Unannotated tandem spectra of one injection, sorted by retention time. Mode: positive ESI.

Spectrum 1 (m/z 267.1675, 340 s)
51.9321;82
57.9961;90
67.0099;93
68.9892;97
73.0463;64
78.0733;70
98.9837;999
99.0266;75
99.9020;24
118.0523;80
121.0840;73
123.1206;53
134.0993;102
153.0736;95
174.0426;55
181.0785;82
201.0001;64
205.0556;73
209.1113;66

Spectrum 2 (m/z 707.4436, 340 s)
129.9781;793
139.0701;758
182.0682;913
196.0365;672
229.0416;620
288.0123;793
289.1754;672
365.9330;534
368.9126;586
411.2745;465
439.3221;465
459.9248;689
494.2243;706
499.4638;741
503.7879;706
509.7696;413
537.3752;672
561.3384;534
568.8851;878
587.3958;396
603.4078;586
604.4008;637
609.2596;413
661.4501;999
661.4911;500
663.4686;413
667.6277;534
694.8113;637

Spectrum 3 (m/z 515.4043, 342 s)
89.0157;190
103.0559;220
115.0199;180
119.0188;160
141.0393;150
143.0172;999
144.0146;220
161.0249;160
161.0653;140
208.9703;95
211.9299;145
247.0710;200
250.1685;130
252.1242;120
266.1306;240
330.7974;175
331.9206;150
363.2955;185
365.8531;140
387.8436;120
392.8377;205
485.2479;245
499.2461;110

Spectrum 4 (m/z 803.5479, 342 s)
229.8527;112
233.0898;99
239.0930;99
289.1925;109
293.1219;99
311.0007;122
361.4049;118
372.8878;106
389.1500;125
406.9068;93
409.3072;83
421.1539;86
459.9506;150
465.9977;118
477.2358;90
483.8546;99
527.8625;109
537.3898;999
538.3935;432
539.2827;147
539.3906;150
539.4492;102
542.7642;90
575.7850;99
605.8649;131
607.3405;122
680.2717;144
801.4638;106

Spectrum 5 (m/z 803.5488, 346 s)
158.9684;285
162.0169;184
243.1299;184
289.1546;223
322.8320;268
340.8577;234
365.3974;234
384.7464;195
416.0688;201
419.2252;190
447.2687;240
476.7632;190
485.9509;184
488.8115;184
527.6398;290
537.3928;709
538.3997;486
539.3885;184
543.2990;184
561.6655;229
580.3518;173
606.8566;246
612.7891;340
711.6823;190
718.3190;296
784.2215;251
801.4991;999
801.5885;179

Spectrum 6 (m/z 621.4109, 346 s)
90.9797;492
131.9671;507
140.1429;577
148.9650;759
149.0940;492
240.9565;507
242.9623;521
294.8700;478
301.8835;999
313.1851;450
347.9644;535
356.8419;549
361.2697;563
418.9563;619
419.1885;521
433.8297;689
435.0452;450
477.2457;577
482.7445;507
482.8451;521
502.4456;661
514.7309;563
518.2727;521
538.3766;816
577.3302;816
578.3397;492
592.2896;549
619.3821;661

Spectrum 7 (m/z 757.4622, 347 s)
80.0325;88
129.0226;139
230.9104;94
243.1235;100
267.9363;103
292.8907;97
341.9754;85
367.1684;79
368.2714;100
376.1895;103
435.2358;103
464.1528;112
479.2476;103
480.2372;88
489.8369;94
513.8187;182
537.3846;270
538.3897;94
538.4243;79
564.3523;103
615.9954;82
628.7315;133
641.6181;82
646.7759;148
722.1697;106
725.2003;109
736.4512;85
757.4677;999

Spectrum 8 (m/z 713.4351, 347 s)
64.0504;123
130.0193;140
178.8467;93
183.0017;84
222.9205;107
242.1534;132
243.1266;90
276.1167;101
288.9121;84
324.1850;143
338.9126;107
359.1879;112
375.1903;93
391.1360;87
411.3359;118
456.9512;104
463.2570;109
483.0634;107
535.8826;123
539.4085;123
550.4012;126
601.4697;135
617.1469;87
627.1006;87
661.4926;121
668.1230;101
710.4717;104
713.4456;999

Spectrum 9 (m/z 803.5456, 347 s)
155.0776;302
164.0014;273
172.0583;267
271.9684;215
283.8497;273
289.1862;226
310.8539;337
350.1507;203
366.8176;209
385.1717;192
396.7100;226
405.3151;197
472.8205;203
515.1956;226
535.6937;197
537.3969;999
538.4027;186
539.3753;244
542.8903;250
543.8461;256
591.2819;209
608.7649;186
622.7519;238
631.6995;244
644.7730;226
707.5249;192
743.6797;186
801.4955;918

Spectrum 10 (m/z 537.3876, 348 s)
132.8875;88
146.0974;130
149.1298;114
153.0244;104
174.1267;109
201.0200;154
209.0912;81
228.0487;88
234.9928;120
246.9334;101
248.1264;101
278.8315;91
281.9210;104
316.8369;101
325.0881;86
336.8778;135
360.6977;112
369.2015;99
401.1577;94
403.0336;91
420.7823;83
422.6748;101
423.1946;86
447.3138;94
489.2151;94
498.9259;88
502.3997;114
537.3909;999

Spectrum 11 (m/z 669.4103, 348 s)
126.0598;60
128.0453;68
155.0568;62
172.0632;63
176.1364;54
200.0982;48
215.0912;58
223.0657;54
234.8678;68
243.1137;71
287.1440;48
359.9307;83
402.1350;62
419.2222;63
433.8534;55
475.2768;63
493.0217;54
533.1528;52
537.4004;94
539.4047;52
557.0179;70
580.4078;55
597.2974;55
604.7876;55
621.6833;50
630.3334;50
650.8966;63
669.4157;999

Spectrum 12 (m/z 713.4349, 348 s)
156.0778;105
188.9947;107
243.1230;78
278.2203;73
293.0912;81
318.8987;71
331.1703;127
361.1439;90
371.1525;76
419.2363;115
428.8392;105
435.1271;125
458.3555;100
463.2433;90
465.1652;95
493.2029;93
523.7503;107
523.8734;117
536.9142;110
539.4029;78
568.7335;98
579.3294;88
579.7702;110
584.8132;83
636.8263;73
641.3548;130
665.1771;103
713.4431;999

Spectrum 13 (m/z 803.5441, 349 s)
107.9705;279
235.9457;242
262.9258;289
289.1519;152
370.2175;252
370.8267;205
385.1593;210
396.2020;200
437.7508;152
438.1299;152
453.0657;147
460.8304;142
471.1938;158
486.9286;258
517.1346;174
522.7623;221
529.3314;221
531.1143;184
531.3115;174
537.3908;999
538.3813;216
538.4122;384
539.3920;179
539.4184;179
644.8527;205
680.6508;226
801.4525;174
801.5021;210

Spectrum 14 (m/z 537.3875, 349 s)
95.0117;95
106.9737;100
127.0403;115
136.9864;95
144.9614;95
169.0503;105
180.9819;105
183.1411;110
216.9836;112
219.8664;115
222.8811;117
236.1502;122
246.0330;125
253.0094;112
258.8939;110
295.0943;107
311.3232;112
319.8621;105
324.8148;97
326.8221;112
364.1566;102
364.8633;117
369.1997;150
428.8755;97
441.9997;130
455.9801;115
494.5423;122
537.3932;999

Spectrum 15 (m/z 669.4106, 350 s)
157.0762;160
171.0644;198
186.0780;190
215.0617;207
219.8103;207
228.8907;164
248.9356;152
305.2043;160
308.0657;185
319.8870;219
320.1434;173
330.1094;139
331.1662;135
331.2133;148
352.1859;152
358.1575;177
414.8174;194
421.2390;131
435.2247;148
485.4137;143
505.9070;152
537.3834;173
538.3954;185
562.7769;143
597.3204;135
649.5556;139
667.4315;185
669.4180;999

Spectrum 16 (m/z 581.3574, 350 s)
140.0834;98
142.0573;93
145.0525;73
156.0825;75
170.0870;77
190.0960;93
202.0736;82
227.1265;75
236.9462;77
257.1291;70
263.0222;84
282.8771;81
348.1597;75
356.8930;90
362.9080;106
365.6660;97
409.7899;73
411.1407;73
434.8067;75
450.7632;79
471.2448;72
473.8625;111
475.3845;75
496.3365;70
510.8120;86
557.8958;72
562.8052;82
581.3634;999

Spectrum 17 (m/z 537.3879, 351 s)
59.0176;113
111.0404;91
126.9439;89
130.9420;79
158.9653;97
163.0262;107
188.0626;91
194.1127;77
202.0850;81
216.9779;85
242.7753;95
246.1112;99
296.8820;85
300.9218;79
303.1460;174
330.0843;77
331.1845;164
332.1704;83
369.1991;93
375.4090;77
376.4394;83
376.8411;89
382.8654;89
450.7212;81
465.2713;138
467.3344;83
482.9264;81
537.3877;999

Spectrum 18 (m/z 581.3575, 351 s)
127.0359;64
130.0348;71
157.0838;64
170.9396;59
186.0865;62
201.0702;52
240.9181;50
241.9851;51
243.1233;49
247.7658;62
259.0830;52
261.1921;52
265.1312;47
280.9957;50
303.1356;64
327.1725;59
331.1863;67
347.1670;58
361.1283;64
363.9023;52
367.7206;55
369.2029;52
372.7643;72
384.8308;85
425.1331;54
531.5220;55
576.3289;74
581.3613;999

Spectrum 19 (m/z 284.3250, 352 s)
108.1297;222
114.9779;244
139.1099;333
168.0839;477
178.9208;621
182.0976;255
185.1290;477
188.1500;733
212.1412;389
217.8348;322
226.0869;344
252.7817;433
255.1861;389
284.3212;999

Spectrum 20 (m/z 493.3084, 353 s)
101.9517;757
126.0622;861
127.0421;895
155.0700;809
171.0649;706
173.0016;620
198.0008;827
198.0764;723
216.9021;689
221.9318;827
230.1095;792
243.1140;620
286.1478;895
287.0508;706
289.8633;620
305.2051;757
321.2099;930
347.0326;999
357.1573;706
358.1585;844
364.8529;603
381.1973;827
386.1642;723
425.9141;913
430.2339;637
445.9557;809
470.1277;689
489.2244;775

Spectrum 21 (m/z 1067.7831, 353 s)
107.9686;197
263.2005;160
271.0433;160
314.1928;178
446.7672;178
466.2474;206
501.5217;239
524.2156;239
530.0053;150
535.0900;174
537.3934;160
538.4147;145
538.5394;160
553.3826;999
593.9124;188
636.7114;178
639.1144;160
652.0200;174
669.0488;164
675.7635;164
707.9426;225
728.9672;178
776.7802;155
799.1616;183
836.1707;197
840.0370;164
841.6761;164
956.9526;150

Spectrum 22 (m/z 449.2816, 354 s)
109.0696;123
111.0469;151
121.0623;148
171.0660;126
171.1404;169
189.0004;138
190.0115;126
222.9827;132
235.0083;126
241.1442;163
243.0188;120
250.0177;151
264.0020;148
268.8034;129
307.1241;126
309.0175;157
310.0330;163
326.8205;157
351.1102;126
359.1235;123
365.1458;126
370.1451;120
381.1779;120
387.1584;175
392.2545;141
419.1893;191
447.2927;141
449.2837;999

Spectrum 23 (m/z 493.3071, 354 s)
198.1213;848
210.1808;566
220.9367;698
223.0957;283
243.8873;660
246.0899;396
262.8680;377
313.7943;660
314.0411;452
315.9275;471
317.9294;490
356.8640;547
364.7807;377
365.1724;584
369.3720;226
371.4482;226
378.1916;679
385.0113;999
387.1466;792
401.1622;584
419.1524;622
420.1828;829
422.2661;471
432.2054;528
432.4124;698
432.8968;660
473.2964;660
490.7621;434

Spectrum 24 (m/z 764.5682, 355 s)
164.9228;318
249.1548;401
251.1804;392
288.9153;336
296.8895;290
331.1852;458
332.1893;467
360.9249;364
381.1080;373
389.2800;336
395.6994;430
407.0598;523
424.0185;290
443.7560;486
447.1881;299
493.7959;495
509.3974;290
537.3918;999
538.1977;336
538.3922;373
539.3918;308
547.8728;373
577.3245;355
584.3712;467
600.7422;280
719.4652;364
728.9082;430
746.9993;280

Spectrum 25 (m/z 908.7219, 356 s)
164.9816;211
175.1317;185
315.7614;167
316.9083;233
342.1704;172
371.1531;172
376.3091;163
390.2901;198
392.3120;216
394.0148;185
394.3264;999
395.2594;185
395.3347;625
396.3357;167
396.4007;163
397.3484;211
537.3947;185
538.4058;180
539.3621;211
594.7667;207
596.7682;172
609.0938;167
654.7321;172
662.0556;158
704.0348;154
749.8583;233
821.5077;167
865.5356;150

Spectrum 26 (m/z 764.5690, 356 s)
186.9158;161
200.0451;252
242.9559;166
246.9056;247
249.1783;212
250.1773;202
276.9440;172
292.9043;192
312.9981;212
338.9638;182
345.6548;182
349.9234;222
357.1311;192
378.8966;187
400.9790;182
451.8725;156
459.3838;192
464.7747;257
502.3291;242
503.6057;247
506.0027;161
537.3897;999
538.3947;247
616.3460;207
626.8712;202
649.0607;156
711.6868;187
752.8699;192

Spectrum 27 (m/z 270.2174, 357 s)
108.0120;416
116.9457;386
118.1087;68
141.0536;295
144.0789;265
156.9794;379
157.0941;212
170.0979;288
171.1033;999
172.1117;227
174.0907;129
178.9131;318
180.9208;227
181.1055;242
182.9288;318
184.1058;386
185.1185;325
200.9411;318
241.1875;363
254.2495;303
268.1967;409

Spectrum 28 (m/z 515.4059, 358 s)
89.0100;216
105.0000;506
106.0394;178
113.0590;158
115.0233;501
116.9715;195
117.0146;187
123.0081;203
123.1185;182
133.0307;270
143.0155;999
145.0145;659
156.0954;158
161.0301;166
175.9069;158
255.0721;162
258.9586;195
262.9616;211
280.8729;158
291.1355;166
300.9259;211
342.1445;245
345.2403;170
348.0270;236
354.1806;211
387.6559;199
388.2831;216
412.2969;158

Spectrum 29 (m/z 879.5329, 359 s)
91.9732;197
141.0158;262
149.1688;207
189.8551;164
210.0423;251
210.2558;175
278.1741;240
360.8568;186
365.1345;999
365.1876;229
365.2484;202
366.1413;175
367.1567;257
368.1337;415
418.8864;169
430.2339;240
535.9789;175
537.3922;448
538.3856;317
538.4193;180
540.4075;273
567.9748;240
617.3690;175
655.3379;229
717.4485;169
727.1842;169
762.1548;186
875.4772;175

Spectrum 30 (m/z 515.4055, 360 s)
89.0158;181
90.0101;138
95.0817;171
105.0000;168
115.0221;315
115.9148;135
116.0284;115
133.0286;115
143.0155;999
145.0145;161
162.0293;112
196.0869;151
206.0803;108
212.9628;108
224.2386;168
239.1393;155
299.9563;118
300.6945;184
317.9009;115
340.8533;145
350.8396;135
352.3325;155
353.0950;161
359.8857;115
371.1489;145
376.1736;125
406.1766;125
489.7747;112

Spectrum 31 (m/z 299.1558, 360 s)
61.0206;408
126.9531;469
146.8804;245
146.9914;357
162.9731;275
168.0765;296
171.1013;530
185.1185;418
194.9681;560
198.1296;999
210.1056;336
216.9783;326
221.1259;214
250.8712;214
259.1507;377
281.0462;367
282.2053;285

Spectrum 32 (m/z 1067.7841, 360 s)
84.0396;291
164.9764;164
276.9040;243
300.9223;159
313.1735;196
314.1824;233
315.1848;211
330.8410;233
369.2418;159
432.7930;211
434.8741;174
511.0381;185
523.7507;153
537.3958;328
538.3895;153
542.2407;206
551.2974;222
553.3784;999
554.3877;243
555.2488;196
557.4694;174
593.9412;291
625.7648;174
632.8198;190
736.8771;180
850.5803;180
908.7849;180
944.7204;201

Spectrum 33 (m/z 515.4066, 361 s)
89.0025;216
103.0538;272
105.0045;216
115.0224;419
119.0144;170
133.0090;193
133.0304;272
135.9356;212
143.0158;999
144.0204;566
145.0125;235
162.9348;170
163.0288;184
217.0484;189
219.1825;203
229.1018;221
238.1366;189
238.8651;189
302.1731;180
310.9303;258
348.8624;212
369.3905;175
391.9149;175
405.1619;189
408.0074;244
430.2497;198
432.7718;189
496.7984;175

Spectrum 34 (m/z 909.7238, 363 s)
107.9665;99
128.9569;132
220.9366;91
305.3094;105
307.0020;99
338.8061;121
350.1802;115
350.8919;97
375.6875;150
378.7531;91
378.8925;102
382.9402;97
392.3104;215
393.3234;89
394.3307;999
395.3288;314
399.2230;121
403.7895;118
449.4173;153
511.6099;99
530.1290;121
535.1221;118
578.8031;91
660.3049;105
672.3168;97
745.7105;99
780.9573;107
867.5448;94

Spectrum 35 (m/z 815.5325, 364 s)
220.9339;239
226.9444;184
261.3152;216
282.9116;166
303.1157;166
304.1041;147
317.1530;152
327.2275;180
340.0715;166
358.1476;226
374.8281;157
392.3179;235
419.2372;221
424.8676;161
463.2100;212
479.8012;175
481.9486;226
537.3859;999
538.3986;364
539.4127;226
561.0992;180
574.1586;161
606.9935;143
646.0980;175
676.8926;157
737.1807;226
747.8216;143
815.5378;161

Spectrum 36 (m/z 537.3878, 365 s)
144.9623;52
162.9716;58
184.8884;69
189.0140;66
203.1307;56
216.9901;58
217.9115;53
218.9735;56
233.9445;48
234.9904;94
253.0163;48
267.1936;48
283.8862;57
288.8846;69
302.7896;62
317.0001;60
341.2245;56
351.3882;52
385.1750;96
430.8820;60
438.9387;66
451.7873;56
461.1297;71
461.2494;60
529.1118;56
534.3164;76
535.3797;50
537.3933;999

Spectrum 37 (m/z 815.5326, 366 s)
235.0509;104
289.1554;89
301.1412;101
302.0904;94
331.1995;111
335.1412;104
360.7545;84
362.2493;104
369.1767;99
369.2073;99
391.0135;106
400.1898;91
404.0573;89
420.1580;91
427.1964;101
429.4166;121
438.1176;94
440.1070;101
475.5417;106
537.3881;999
538.4003;242
539.3775;210
542.0876;96
560.7637;89
567.8558;113
604.7340;81
685.0199;84
813.5568;109

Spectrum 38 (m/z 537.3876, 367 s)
126.9551;66
144.9635;69
162.9727;69
216.9866;105
234.9967;60
235.1634;62
244.9135;60
257.1227;63
258.1099;60
261.0665;60
267.0922;60
271.0817;89
277.0757;77
290.8529;62
313.1274;60
333.1468;74
369.2036;64
369.4552;67
384.1750;63
385.1732;67
403.2128;70
405.1855;63
419.1786;64
433.9564;63
445.5091;60
478.3096;60
534.3384;63
537.3883;999

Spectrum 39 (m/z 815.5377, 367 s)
202.8609;20
301.1417;27
537.3922;999
538.3967;492
539.3955;116
540.3931;35

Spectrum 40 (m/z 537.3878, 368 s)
49.8956;78
144.9663;63
162.9778;69
204.9414;64
214.1200;61
216.9925;85
222.0291;69
234.9895;100
238.0075;61
238.8496;57
252.9968;54
254.0077;63
261.1151;76
282.8772;66
284.9733;60
285.0741;70
359.2207;64
368.8587;66
369.1989;115
370.2170;57
385.9286;60
397.3631;61
403.1837;79
403.2768;58
420.3817;63
514.6700;55
535.7334;58
537.3907;999

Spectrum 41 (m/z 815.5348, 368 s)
301.1389;31
369.1916;24
537.3911;999
538.3952;350
539.3985;115
540.3940;42

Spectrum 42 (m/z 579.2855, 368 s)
86.9304;56
111.8472;69
159.9908;47
162.1582;56
164.1998;62
172.0082;46
187.9425;49
208.1939;41
240.9527;57
240.9768;41
242.1647;57
245.0631;50
246.0768;45
267.1996;71
280.1555;46
293.1215;42
301.0909;50
301.1409;999
301.1827;84
302.1409;152
303.1647;57
304.1570;47
332.8853;42
343.8208;49
389.1848;45
390.8003;44
405.2818;51
470.8130;45

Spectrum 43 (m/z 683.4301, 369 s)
164.0468;624
209.1197;785
225.1481;928
252.9272;839
261.0312;821
287.8938;643
292.3621;696
313.2050;607
333.1287;624
360.7841;767
374.8384;999
409.2744;696
411.8272;607
437.1341;660
443.1010;892
511.2621;750
516.4417;928
529.9720;714
538.3869;857
553.2468;946
564.9086;946
570.1385;643
601.3799;892
625.8282;839
663.4833;643
669.4437;696
680.4490;643
680.5148;660

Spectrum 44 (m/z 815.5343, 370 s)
184.1586;28
209.9414;28
234.9535;28
298.2974;31
301.1355;50
302.1495;27
305.1461;44
342.0305;29
357.0747;30
369.1949;29
380.2227;30
384.3712;32
399.9115;30
413.7493;33
420.5176;30
436.0749;31
486.5034;34
525.1049;30
535.6245;39
535.9423;39
535.9976;33
537.2517;30
537.3920;999
538.3983;364
539.3952;164
539.8939;30
540.3940;33
541.4308;37

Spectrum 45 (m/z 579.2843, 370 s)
123.0921;202
168.1954;162
168.9318;154
170.9349;133
180.9370;150
212.8410;146
242.9598;154
243.9496;178
262.8875;194
268.8459;154
268.8818;133
289.0812;178
301.1401;999
302.1399;255
314.8566;182
322.7959;178
341.2285;158
354.8891;129
409.1347;138
410.1506;166
429.2315;154
431.8292;138
433.4852;251
461.6518;162
468.7695;158
494.2961;125
539.4731;146
577.3869;206

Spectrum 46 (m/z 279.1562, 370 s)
66.9970;70
76.8717;54
84.9893;77
105.0722;77
106.0620;70
110.9736;78
121.0291;192
133.0621;69
133.9130;51
144.8948;43
144.9595;66
146.9626;53
149.0226;999
150.0227;144
160.9081;80
163.0241;58
184.0829;74
185.9265;45
192.8784;59
201.1106;75
216.9785;64
227.1422;70
234.9871;62
235.0695;69
237.1246;72
251.9981;51
276.1364;40
277.1461;74

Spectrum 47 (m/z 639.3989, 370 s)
200.9243;201
220.9427;292
227.9589;225
241.0702;213
287.1454;207
300.0979;207
303.1121;238
343.0509;256
385.1714;177
388.8890;286
401.8802;225
407.2118;244
407.8836;207
417.2587;238
467.2882;171
473.1883;177
495.0663;183
511.9208;207
546.2297;268
553.2859;201
564.7778;280
599.3675;189
606.3705;250
619.3986;171
620.4542;250
636.3401;183
636.4004;238
639.4078;999

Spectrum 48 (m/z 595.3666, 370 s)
146.9505;775
216.9785;999
219.9852;652
222.0387;795
226.0995;999
228.1362;897
230.1124;673
231.0798;999
234.9840;754
268.9438;652
289.9211;387
307.2567;673
308.8602;550
312.8678;469
317.1386;693
331.2071;917
359.1500;979
377.1474;836
385.1822;836
390.3608;428
401.7645;489
406.2010;469
411.9940;734
420.0973;652
509.2747;877
560.2931;632
592.3836;836
593.3598;795

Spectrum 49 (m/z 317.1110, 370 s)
80.8930;504
95.9416;252
110.9736;202
113.0019;515
126.9559;999
144.9355;81
144.9654;545
160.9898;222
162.9702;555
166.0725;383
167.0255;373
180.9798;424
181.9557;353
184.1153;303
198.9645;484
200.9695;373
208.2261;131
208.9563;71
216.9813;394
220.9959;353
234.9880;323
235.9889;303
239.0379;373
243.1668;414
247.1308;131
260.8969;434
261.1735;202
315.2346;383

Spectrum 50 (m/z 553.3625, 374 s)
55.9366;282
115.9661;239
119.0861;239
126.0285;239
139.0748;337
140.9494;233
144.9664;331
161.9050;233
183.9368;221
215.0941;282
218.9910;319
227.2048;251
257.9471;239
269.0151;270
269.8744;264
272.2436;227
288.2927;288
313.1700;239
316.1003;264
321.9554;294
348.9963;233
391.8440;245
432.6559;257
466.2424;288
490.4395;257
493.1761;306
545.9682;245
551.3484;999

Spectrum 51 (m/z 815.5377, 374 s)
228.9000;72
241.1037;77
301.1223;91
323.2138;111
325.2028;79
334.8860;72
353.9404;91
369.2112;79
375.0392;96
385.1943;75
392.8138;84
399.4293;75
437.1346;91
462.2070;79
463.4873;89
479.2813;75
537.0754;82
537.3922;999
537.4722;96
537.8875;87
538.3923;371
539.3823;178
539.4102;89
539.7910;77
540.3878;75
583.1248;108
587.1112;77
813.5485;106

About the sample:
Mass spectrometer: maXis
Study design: A library of known pharmacologically active compounds was pooled by plate row and analysed by LC-MS/MS to build reference spectra for a spectral library. Each run holds a pool of compounds from one library stock plate, with no biological comparison.
Sample: run type: standard; extract: methanol; dose: 10 µM
Dataset: NIH Pharmacologically Active Library
